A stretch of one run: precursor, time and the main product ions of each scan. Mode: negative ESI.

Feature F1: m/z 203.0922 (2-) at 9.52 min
77.937:1 82.874:1 86.950:1 111.080:1 134.088:1 141.091:17 157.086:9 159.060:1 185.081:3 203.092:100

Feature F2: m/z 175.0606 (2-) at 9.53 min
85.065:24 101.070:6 113.023:4 113.059:33 113.070:8 115.039:84 131.070:6 145.061:51 157.050:15 175.060:100

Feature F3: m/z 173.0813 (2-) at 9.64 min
83.049:6 111.081:89 129.092:5 173.081:100

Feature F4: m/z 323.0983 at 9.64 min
59.013:17 71.013:22 85.028:11 89.023:12 101.024:21 113.024:20 143.034:12 161.045:26 233.067:19 323.099:100

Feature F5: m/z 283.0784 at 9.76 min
61.987:100

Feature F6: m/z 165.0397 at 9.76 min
59.013:7 71.013:2 72.992:3 75.008:49 121.029:2 129.018:4 147.029:12 149.009:9 156.045:2 165.040:100

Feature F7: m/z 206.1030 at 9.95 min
60.992:100 85.029:11 114.055:5 144.102:10

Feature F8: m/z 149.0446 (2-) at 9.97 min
57.033:12 59.013:100 83.013:18 87.044:5 89.023:9 101.023:31 131.034:5 134.015:5 149.045:43 156.311:4

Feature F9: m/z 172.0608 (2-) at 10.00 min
126.055:3 128.071:53 172.061:100

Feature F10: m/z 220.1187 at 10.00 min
60.992:100 99.044:22 128.070:5 158.118:12

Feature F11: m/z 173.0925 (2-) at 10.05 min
58.029:8 129.074:6 129.103:4 131.082:44 173.093:100

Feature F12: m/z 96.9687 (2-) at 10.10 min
60.992:48 70.015:7 70.301:7 76.548:7 76.577:8 76.969:41 78.958:24 78.966:100 78.973:14 83.504:7

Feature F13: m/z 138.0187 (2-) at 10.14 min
66.034:8 94.029:100 138.019:28

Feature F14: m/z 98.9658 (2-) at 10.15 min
58.938:65 60.992:100 70.019:42 76.424:48 77.948:46 83.423:49 87.465:42 91.677:50 106.242:47 107.883:69

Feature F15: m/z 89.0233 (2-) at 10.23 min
59.013:2 71.013:5 76.291:2 76.404:2 79.816:1 79.821:2 83.494:1 87.419:2 89.023:100 107.883:2

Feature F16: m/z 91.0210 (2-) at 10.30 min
59.012:3 59.966:11 74.990:100 75.961:4 91.021:17 93.000:69

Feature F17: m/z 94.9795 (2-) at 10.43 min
76.969:100 94.980:44

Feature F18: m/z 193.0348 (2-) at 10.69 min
59.013:37 71.013:38 72.992:100 73.028:16 85.028:22 89.023:21 101.024:38 113.023:45 131.034:11 193.035:20

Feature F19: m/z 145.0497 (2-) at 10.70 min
76.255:3 76.281:3 83.344:3 86.357:3 96.218:3 101.060:100 127.039:11 145.050:50 156.044:4

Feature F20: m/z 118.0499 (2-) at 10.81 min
72.008:64 74.024:100 75.681:4 75.732:4 77.942:4 82.744:4 95.289:4 107.878:4 118.050:43 133.995:5

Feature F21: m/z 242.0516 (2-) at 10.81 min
61.987:100

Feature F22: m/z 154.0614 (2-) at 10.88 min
67.029:3 72.008:4 80.037:4 81.045:5 93.045:29 108.056:4 110.071:6 136.051:5 137.035:22 154.062:100

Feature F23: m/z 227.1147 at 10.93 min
67.029:9 80.964:13 112.051:52 114.055:3 227.115:100

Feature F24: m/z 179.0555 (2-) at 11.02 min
59.013:100 71.013:65 85.028:8 89.023:49 101.024:23 113.023:13 119.034:5 161.045:8 179.056:23

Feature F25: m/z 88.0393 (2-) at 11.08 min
58.935:2 70.695:1 73.141:1 73.146:2 76.359:1 76.424:1 77.940:1 79.930:1 88.039:100 91.518:1

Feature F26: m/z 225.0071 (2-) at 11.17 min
71.012:3 75.008:6 80.964:100 85.028:8 113.023:33 143.034:19 207.051:4 225.007:97

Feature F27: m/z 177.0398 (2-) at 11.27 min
75.008:6 87.008:17 89.023:100 105.000:4 105.018:9 159.029:8 177.040:27

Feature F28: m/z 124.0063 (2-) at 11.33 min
79.956:73 124.007:100

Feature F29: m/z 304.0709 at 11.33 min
79.956:26 124.007:100

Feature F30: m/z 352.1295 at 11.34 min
79.956:23 124.006:100

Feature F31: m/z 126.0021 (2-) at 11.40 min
81.952:74 81.960:11 108.976:2 126.002:100

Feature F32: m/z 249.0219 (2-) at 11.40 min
79.956:24 124.007:100

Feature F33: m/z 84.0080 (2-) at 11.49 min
62.018:82 64.656:65 70.098:83 73.064:66 73.068:100 73.174:74 76.423:71 77.940:83 89.702:71 96.224:70

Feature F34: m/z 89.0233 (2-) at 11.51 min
59.012:6 70.002:1 71.013:6 72.967:1 72.972:2 76.174:2 79.604:1 89.023:100 105.976:1 107.889:1

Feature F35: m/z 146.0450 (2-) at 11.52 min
102.055:100 128.035:62 146.045:60 156.078:3

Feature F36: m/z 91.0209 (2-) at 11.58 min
59.966:11 74.990:100 75.961:5 91.021:17 93.000:67

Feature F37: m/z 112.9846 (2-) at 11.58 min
68.995:100 80.962:6 85.028:4 112.984:5

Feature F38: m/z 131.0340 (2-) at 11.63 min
87.044:100 113.023:7 131.034:37

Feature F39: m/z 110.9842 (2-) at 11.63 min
78.958:100 110.984:5

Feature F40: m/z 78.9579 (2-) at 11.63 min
78.958:100

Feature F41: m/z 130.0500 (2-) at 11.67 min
58.029:28 69.143:3 76.537:4 77.948:4 80.105:4 88.039:100 117.167:3 130.050:18 134.000:4 148.720:3

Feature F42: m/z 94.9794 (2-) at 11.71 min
76.969:100 94.980:41

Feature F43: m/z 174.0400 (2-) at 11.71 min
58.029:28 59.013:16 61.987:6 88.039:100 112.039:7 114.019:24 115.003:13 130.050:43 156.030:10 174.040:55

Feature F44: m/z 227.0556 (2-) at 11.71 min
80.964:3 82.960:12 87.008:100 112.050:10 113.023:4 183.065:8 209.105:10

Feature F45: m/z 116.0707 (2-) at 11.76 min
75.835:3 75.849:3 75.887:4 77.854:3 77.947:3 79.220:4 82.864:4 82.902:3 86.870:3 116.071:100

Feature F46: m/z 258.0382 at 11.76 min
78.958:8 102.055:13 124.006:3 128.035:9 146.045:100

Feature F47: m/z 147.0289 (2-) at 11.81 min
57.033:17 75.008:17 85.028:51 87.008:83 89.023:10 103.039:16 103.058:37 129.019:17 129.038:27 147.029:100

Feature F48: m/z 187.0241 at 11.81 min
99.044:30 115.039:5 125.024:100 143.034:17 143.053:5 187.025:35

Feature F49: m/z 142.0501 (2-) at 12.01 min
58.029:9 58.940:4 75.788:3 86.763:3 90.907:3 98.060:14 100.039:100 134.194:4 134.205:3 142.050:21

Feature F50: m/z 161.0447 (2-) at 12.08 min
59.013:16 71.013:11 71.049:16 85.028:9 99.044:49 101.023:50 115.039:8 117.055:22 143.034:49 161.045:100

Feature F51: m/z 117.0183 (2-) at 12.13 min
73.028:100 99.008:10 117.018:28

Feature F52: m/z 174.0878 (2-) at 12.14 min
88.039:4 128.034:5 130.050:4 131.082:100 156.029:3

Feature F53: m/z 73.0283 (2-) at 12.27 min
58.944:1 64.425:1 73.028:100 75.468:1 75.499:1 78.944:1 82.491:1 82.509:1 86.279:1 86.457:1

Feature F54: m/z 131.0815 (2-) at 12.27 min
72.243:1 75.367:1 78.600:1 83.060:1 86.375:1 87.044:1 96.238:1 98.584:1 131.082:100 134.002:1

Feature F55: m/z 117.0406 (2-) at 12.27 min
73.028:100 99.008:11

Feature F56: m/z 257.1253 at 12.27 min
67.029:5 97.039:3 125.035:6 131.082:5 142.062:13 239.115:41 257.126:100

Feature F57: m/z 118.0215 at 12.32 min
73.028:32 74.032:100 100.011:13 118.022:38

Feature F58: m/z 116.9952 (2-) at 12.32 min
73.028:100 99.008:11

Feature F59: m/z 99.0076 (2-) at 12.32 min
55.018:22 71.013:13 73.086:4 76.350:4 79.675:5 79.802:4 83.448:4 96.239:5 99.008:100 107.897:4

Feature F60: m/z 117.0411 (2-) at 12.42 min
73.028:100 99.008:10

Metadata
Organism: Homo sapiens
MS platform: Thermo Q Exactive HF hybrid Orbitrap
Preparation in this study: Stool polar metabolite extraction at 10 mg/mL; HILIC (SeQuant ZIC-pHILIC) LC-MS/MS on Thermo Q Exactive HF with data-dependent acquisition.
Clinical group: not peanut allergic (tolerant)
Material: feces
Time: infancy
Sample: chromatography: HILIC; SeQuant ZIC-pHILIC (150 x 2.1 mm,5um); allergic infant: Tolerant infant
Dataset: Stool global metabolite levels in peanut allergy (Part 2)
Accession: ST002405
